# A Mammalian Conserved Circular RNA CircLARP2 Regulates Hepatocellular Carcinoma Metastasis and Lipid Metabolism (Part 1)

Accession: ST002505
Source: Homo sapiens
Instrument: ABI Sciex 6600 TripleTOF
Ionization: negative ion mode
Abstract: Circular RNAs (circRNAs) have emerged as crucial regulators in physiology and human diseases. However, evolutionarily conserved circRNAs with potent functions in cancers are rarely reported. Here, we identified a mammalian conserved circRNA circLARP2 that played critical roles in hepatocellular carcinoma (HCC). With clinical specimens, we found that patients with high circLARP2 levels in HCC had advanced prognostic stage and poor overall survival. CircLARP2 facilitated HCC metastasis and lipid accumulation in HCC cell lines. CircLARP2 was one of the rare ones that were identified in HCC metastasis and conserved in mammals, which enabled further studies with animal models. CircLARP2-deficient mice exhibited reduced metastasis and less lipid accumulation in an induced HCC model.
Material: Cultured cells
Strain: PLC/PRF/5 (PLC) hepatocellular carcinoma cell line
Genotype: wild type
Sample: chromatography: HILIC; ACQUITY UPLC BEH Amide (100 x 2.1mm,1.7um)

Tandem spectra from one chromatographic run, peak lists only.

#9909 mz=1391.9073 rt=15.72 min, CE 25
253.2185|100 / 1391.9137|64 / 279.2334|42 / 727.7926|27 / 241.8599|25 / 419.1218|25 / 95.9337|24

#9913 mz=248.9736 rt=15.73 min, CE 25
112.9849|100 / 248.9740|79 / 180.9104|3 / 180.9726|2

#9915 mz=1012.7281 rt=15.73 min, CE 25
952.7983|100 / 112.9849|61 / 281.2496|44 / 168.0433|30 / 670.5400|29 / 668.5302|24 / 283.2646|21 / 669.5367|20 / 282.2527|16 / 78.9584|15 / 284.2685|10 / 667.5167|9 / 216.1563|6 / 297.2127|5 / 468.5365|5 / 337.3487|4 / 771.6188|4 / 729.2719|4 / 182.1849|4

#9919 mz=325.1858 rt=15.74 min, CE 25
325.1850|100 / 189.0080|22 / 146.9602|5 / 301.8991|5 / 104.9531|3 / 174.9554|3 / 299.2691|2

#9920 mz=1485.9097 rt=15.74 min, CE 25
253.2174|100 / 729.9999|67 / 279.2328|64 / 1433.3168|61 / 287.1299|53 / 272.8779|53 / 76.9106|50 / 146.0014|50 / 188.0591|49 / 208.2161|47

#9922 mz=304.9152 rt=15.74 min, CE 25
174.9559|100 / 146.9608|15 / 304.9152|3

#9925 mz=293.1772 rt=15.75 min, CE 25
236.1054|100 / 221.1551|74 / 293.1789|53 / 157.0111|51 / 89.0236|43 / 156.8959|16 / 220.1482|14 / 178.9466|8 / 109.1107|7 / 120.8655|7 / 95.9484|7

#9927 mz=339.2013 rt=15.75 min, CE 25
339.2008|100 / 158.9284|3 / 196.0583|3 / 203.9358|3

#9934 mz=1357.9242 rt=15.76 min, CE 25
253.2182|100 / 152.9953|44 / 389.2122|36 / 267.2337|28 / 78.9582|27 / 407.2210|15 / 657.4521|13 / 643.4393|13 / 1357.9128|12 / 403.2277|9 / 279.2357|9 / 253.2472|5 / 281.2495|5 / 227.2027|4 / 421.2389|3 / 76.8868|3 / 162.2052|3

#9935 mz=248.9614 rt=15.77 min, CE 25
112.9850|100 / 180.9112|3 / 180.9731|2

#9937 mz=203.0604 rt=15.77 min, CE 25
161.0130|100 / 203.0607|25 / 118.9653|10 / 114.9378|9 / 156.9991|7 / 160.8927|7 / 158.9973|4 / 115.9204|4 / 175.0651|3

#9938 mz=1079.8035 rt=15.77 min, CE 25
112.9848|100 / 214.0499|25 / 390.0443|10 / 100.8631|10 / 167.9778|9

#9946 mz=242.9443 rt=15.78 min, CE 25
174.9560|100 / 146.9608|25

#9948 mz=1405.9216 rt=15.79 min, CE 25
253.2180|100 / 1405.9279|74 / 279.2339|62 / 267.2344|58 / 827.4247|25 / 152.9955|25 / 389.2129|17 / 215.9997|15 / 815.4151|13 / 403.2307|10 / 587.3996|10 / 1093.6442|10 / 353.2247|8 / 242.1337|8

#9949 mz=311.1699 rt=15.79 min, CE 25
174.9559|100 / 311.1694|23 / 146.9608|10 / 242.9445|3

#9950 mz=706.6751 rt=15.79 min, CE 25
301.9027|100 / 224.1785|64 / 126.9901|62 / 164.0521|58

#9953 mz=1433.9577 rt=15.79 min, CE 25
253.2182|100 / 152.9962|95 / 279.2342|84 / 267.2357|83 / 78.9582|56 / 1169.0288|42 / 298.9257|37 / 305.9218|33 / 571.4003|33 / 376.8753|30 / 359.2505|29

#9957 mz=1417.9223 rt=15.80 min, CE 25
253.2186|100 / 1417.9078|55 / 279.2336|48 / 281.2501|40 / 415.2256|35 / 152.9951|26 / 389.2103|25 / 825.3977|25 / 301.8972|24 / 172.9564|21 / 200.1711|20 / 185.1158|20

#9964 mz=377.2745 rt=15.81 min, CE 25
104.9530|100 / 112.9851|32 / 240.9304|21 / 210.9772|15 / 137.8513|14 / 202.2553|13

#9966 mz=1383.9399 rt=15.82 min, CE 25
253.2181|100 / 152.9955|64 / 279.2340|59 / 267.2338|43 / 78.9582|36 / 389.2116|33 / 415.2292|17 / 669.4517|16 / 1383.9452|15 / 657.4528|15 / 407.2199|12 / 403.2257|12 / 643.4393|12 / 683.4689|7 / 433.2378|7 / 421.2380|5 / 96.9687|4 / 215.1402|4 / 281.2492|4 / 725.4748|3 / 215.1202|3 / 701.3863|3

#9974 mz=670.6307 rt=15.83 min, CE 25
214.0215|100 / 213.9989|99 / 79.0394|57 / 84.8773|52 / 205.0415|51

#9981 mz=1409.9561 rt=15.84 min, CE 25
279.2342|100 / 253.2183|69 / 152.9955|59 / 78.9581|45 / 267.2348|44 / 415.2282|30 / 669.4576|15 / 683.4656|14 / 389.2112|13 / 403.2299|13 / 433.2394|11 / 1409.9359|11 / 407.2223|10 / 695.4612|10 / 421.2428|9 / 279.2675|9 / 761.0739|8 / 81.9581|7 / 989.8200|6 / 369.4244|6 / 639.2702|6 / 96.9692|6

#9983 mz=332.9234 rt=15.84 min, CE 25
112.9850|100 / 265.1494|23 / 180.9740|10 / 174.9570|6 / 82.9400|5 / 93.8565|5

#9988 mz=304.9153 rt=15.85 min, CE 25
174.9559|100 / 146.9609|14 / 304.9148|4

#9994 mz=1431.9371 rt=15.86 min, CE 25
279.2347|100 / 253.2188|65 / 1431.9380|56 / 152.9956|48 / 267.2341|45 / 214.8951|38 / 415.2266|30 / 214.9146|23 / 736.8423|21 / 275.9196|18 / 293.7722|17

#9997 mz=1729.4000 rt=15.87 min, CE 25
863.7028|100 / 864.6959|89 / 108.0539|49 / 284.4754|49 / 872.6215|48 / 571.7059|46 / 1314.4558|46 / 418.9630|45 / 81.1537|41 / 93.9423|41 / 146.3950|39 / 182.2228|38 / 79.6412|38 / 119.1112|35

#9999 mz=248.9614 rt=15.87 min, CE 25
112.9849|100 / 180.9104|2 / 180.9728|2

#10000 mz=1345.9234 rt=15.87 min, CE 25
253.2180|100 / 152.9955|55 / 389.2121|38 / 281.2495|35 / 227.2019|34 / 78.9582|29 / 1345.9255|18 / 617.4212|17 / 671.4663|17 / 407.2220|15 / 363.1955|11 / 645.4514|7 / 417.2447|7 / 255.2333|5 / 199.1695|5 / 643.4357|4 / 96.9688|4 / 381.2092|3 / 690.7898|3 / 753.4102|3 / 494.4995|2 / 444.9000|2

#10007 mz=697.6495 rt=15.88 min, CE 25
301.9511|100 / 340.3571|44 / 82.4310|40 / 503.6203|39 / 501.0907|34

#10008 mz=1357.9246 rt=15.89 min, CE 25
253.2183|100 / 152.9954|51 / 389.2118|24 / 267.2338|22 / 78.9580|15 / 657.4567|15 / 1052.6146|15 / 1357.9065|14 / 416.7913|14 / 1302.3667|14 / 416.8597|13 / 95.0481|12 / 333.2476|12 / 260.1963|12 / 394.3850|11 / 192.0095|10

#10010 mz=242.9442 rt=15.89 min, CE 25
174.9559|100 / 146.9608|27

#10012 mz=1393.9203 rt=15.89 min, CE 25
253.2181|100 / 1393.9220|37 / 281.2495|27 / 389.2109|22 / 152.9954|20 / 801.4125|17 / 829.4448|14 / 78.9582|7 / 565.1949|3 / 417.2451|3

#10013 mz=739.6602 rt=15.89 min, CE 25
560.6204|100 / 264.7147|86 / 233.5139|81 / 83.3111|80 / 100.2287|80

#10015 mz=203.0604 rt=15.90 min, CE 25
161.0130|100 / 203.0606|25 / 114.9380|10 / 160.8925|9 / 118.9654|8 / 156.9993|8 / 158.9970|5 / 115.9202|4 / 175.0647|3 / 99.9251|2

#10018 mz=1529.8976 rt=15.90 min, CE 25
253.2181|100 / 1393.9050|48 / 281.2488|32 / 152.9949|28 / 801.4181|21 / 217.4510|19 / 135.2722|19 / 829.4328|19 / 389.2099|18 / 112.3106|15 / 161.3477|15 / 117.6428|14 / 91.0675|13

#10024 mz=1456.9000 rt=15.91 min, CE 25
253.2178|100 / 301.9536|95 / 436.9938|87 / 1456.9033|59 / 344.9420|50 / 788.7866|43 / 444.8214|42 / 410.1808|42

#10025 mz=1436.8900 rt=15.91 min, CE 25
253.2172|100 / 279.2336|78 / 152.9954|72 / 1368.9070|70 / 78.9581|68 / 215.9919|39 / 526.9890|32 / 1269.7505|31 / 1290.8391|30 / 254.2214|30 / 581.9348|30

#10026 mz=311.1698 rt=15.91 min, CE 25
174.9559|100 / 311.1693|34 / 146.9608|7 / 241.0509|3 / 267.0301|3 / 223.0401|3 / 242.9435|3 / 301.9030|2

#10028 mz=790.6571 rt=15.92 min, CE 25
112.9850|100 / 255.2336|28 / 281.2513|13 / 93.0547|11 / 159.1424|11

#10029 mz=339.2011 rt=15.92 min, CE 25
339.2003|100 / 112.9842|3 / 108.8701|3

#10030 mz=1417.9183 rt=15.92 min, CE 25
253.2194|100 / 1077.6255|41

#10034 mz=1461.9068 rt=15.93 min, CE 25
253.2179|100 / 1393.9237|43 / 281.2498|26 / 389.2101|26 / 152.9959|20 / 801.4037|17 / 829.4382|15 / 78.9582|6 / 253.2468|5 / 424.0892|4 / 417.2430|4 / 1044.6079|4 / 945.9103|3 / 89.9289|3 / 273.1005|3

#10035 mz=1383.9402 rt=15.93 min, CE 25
253.2181|100 / 152.9954|71 / 267.2350|46 / 279.2352|42 / 78.9583|40 / 389.2114|39 / 1383.9480|23 / 657.4577|19 / 683.4607|15 / 669.4575|14 / 403.2267|14 / 281.2504|13 / 1081.3754|12 / 407.2193|10 / 115.0851|10 / 123.1178|9 / 79.9797|9

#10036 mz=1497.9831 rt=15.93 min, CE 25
279.2340|100 / 281.2495|60 / 152.9956|48 / 78.9583|43 / 415.2265|31 / 253.2168|29 / 829.2844|16 / 433.8461|16 / 939.7258|15 / 432.2071|14 / 191.2443|14 / 153.9959|14 / 82.9911|13

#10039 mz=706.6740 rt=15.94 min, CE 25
215.1444|100 / 706.6744|58 / 301.9455|47 / 534.4086|39 / 196.8585|39

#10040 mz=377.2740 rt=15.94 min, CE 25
214.8958|100 / 104.9532|76 / 214.9165|44 / 170.1396|37

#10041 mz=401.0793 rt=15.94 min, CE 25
331.1115|100 / 112.9847|78 / 357.0901|68 / 313.1009|50 / 320.3525|20 / 284.2935|18 / 180.9723|18 / 174.9579|17 / 80.9819|17 / 377.8034|17

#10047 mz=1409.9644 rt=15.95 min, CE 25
253.2186|100 / 152.9955|61 / 279.2342|59 / 267.2346|35 / 78.9582|28 / 389.2107|28 / 281.2498|23 / 415.2281|17 / 301.8990|12 / 669.4521|9 / 277.2197|9 / 403.2257|9 / 695.4719|8 / 433.2367|8 / 1080.0050|6 / 96.9691|6 / 436.8049|5 / 209.0255|5 / 683.4600|5 / 585.1768|5 / 715.3105|5 / 80.0076|5

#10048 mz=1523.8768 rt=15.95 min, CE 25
418.9834|100 / 344.9467|100 / 486.9745|88 / 891.4139|75 / 253.2173|68 / 353.5687|64 / 283.3248|63 / 152.2992|62 / 402.5651|61 / 408.4178|61 / 95.2571|61 / 141.5363|60 / 258.2222|60 / 124.8519|60

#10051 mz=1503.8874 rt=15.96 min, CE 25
301.9531|100 / 1438.7916|62 / 253.2185|62 / 463.0410|58 / 1335.5004|54 / 154.7106|52 / 1363.8333|50 / 198.2336|50 / 1402.0211|50 / 1017.8433|50 / 77.1974|49 / 1334.2592|49 / 294.0320|48 / 354.0258|43 / 152.9947|43

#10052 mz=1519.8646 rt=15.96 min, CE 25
253.2188|100 / 281.2496|62 / 413.1304|57 / 127.5991|55 / 1349.1487|51 / 445.3329|49 / 85.1463|47 / 209.4667|46 / 168.8819|46

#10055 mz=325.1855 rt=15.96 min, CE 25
325.1852|100 / 189.0080|7 / 181.0130|3 / 279.9703|3 / 96.9883|2 / 227.9784|2 / 321.7556|2

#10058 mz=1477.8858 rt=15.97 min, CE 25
253.2190|100 / 281.2498|44 / 1432.1040|29 / 1011.5045|28 / 572.1484|27 / 89.0572|27 / 1129.7915|25 / 93.0674|25 / 152.9956|24 / 104.8773|22

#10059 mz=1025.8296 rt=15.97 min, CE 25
965.8022|100 / 295.2681|48 / 168.0424|29 / 982.4752|27 / 982.7833|24 / 236.2271|23 / 742.7712|22 / 771.3244|21 / 265.2601|21 / 118.9214|21

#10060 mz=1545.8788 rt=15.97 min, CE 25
301.9486|100 / 253.2186|62 / 419.1305|61 / 229.8642|59 / 494.3149|58 / 219.2800|56 / 988.1620|55 / 239.3824|52 / 135.5351|50 / 78.5250|48 / 78.9578|45 / 79.0308|45

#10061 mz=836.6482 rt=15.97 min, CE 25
115.9201|100 / 158.9750|87 / 301.9453|58 / 77.0057|32

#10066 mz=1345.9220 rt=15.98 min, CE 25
253.2181|100 / 152.9955|53 / 389.2113|36 / 78.9581|33 / 281.2497|29 / 227.2024|29 / 255.2334|20 / 1345.9207|14 / 617.4196|14 / 407.2213|13 / 643.4383|12 / 671.4698|11 / 645.4527|11 / 363.1950|11 / 417.2429|6 / 391.2268|6 / 381.2079|5 / 96.9687|5 / 279.2341|4 / 199.1697|3 / 409.2386|3 / 435.2525|2

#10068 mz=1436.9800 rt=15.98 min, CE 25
279.2338|100 / 253.2180|97 / 152.9956|67 / 78.9583|46 / 267.2346|44 / 415.2285|34 / 280.2368|25 / 389.2096|23 / 281.2484|22 / 254.2228|21 / 933.6386|17 / 899.2480|16 / 252.9841|15 / 90.0426|14 / 139.0222|14

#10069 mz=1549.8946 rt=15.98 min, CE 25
301.9037|100 / 344.9503|49 / 97.5029|43 / 863.3940|43 / 927.0326|43 / 1121.7990|42 / 107.7564|41 / 602.9194|40 / 923.1250|40 / 75.5574|39 / 267.0744|38 / 950.3597|37 / 275.1727|37 / 98.3857|32 / 281.2527|32

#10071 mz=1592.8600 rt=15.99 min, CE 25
301.9550|100 / 725.7731|90 / 415.8182|84 / 172.4987|74

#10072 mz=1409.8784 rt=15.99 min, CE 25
253.2181|100 / 279.2335|44 / 152.9957|38 / 78.9581|32 / 389.2113|28 / 267.2342|27 / 281.2484|17 / 1409.8871|16 / 184.2026|7

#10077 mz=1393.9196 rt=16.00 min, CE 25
253.2181|100 / 1393.9208|41 / 281.2496|28 / 389.2114|24 / 152.9956|24 / 801.4123|18 / 829.4451|16 / 279.2355|8 / 78.9584|6 / 417.2443|5 / 565.1990|5 / 254.9452|4 / 227.2025|4

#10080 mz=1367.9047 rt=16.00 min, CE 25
253.2181|100 / 1367.8954|44 / 301.9037|38 / 227.2023|31 / 281.2501|30 / 152.9956|25 / 389.2119|25 / 255.2351|24 / 1292.5043|18 / 486.9257|15 / 829.4521|14
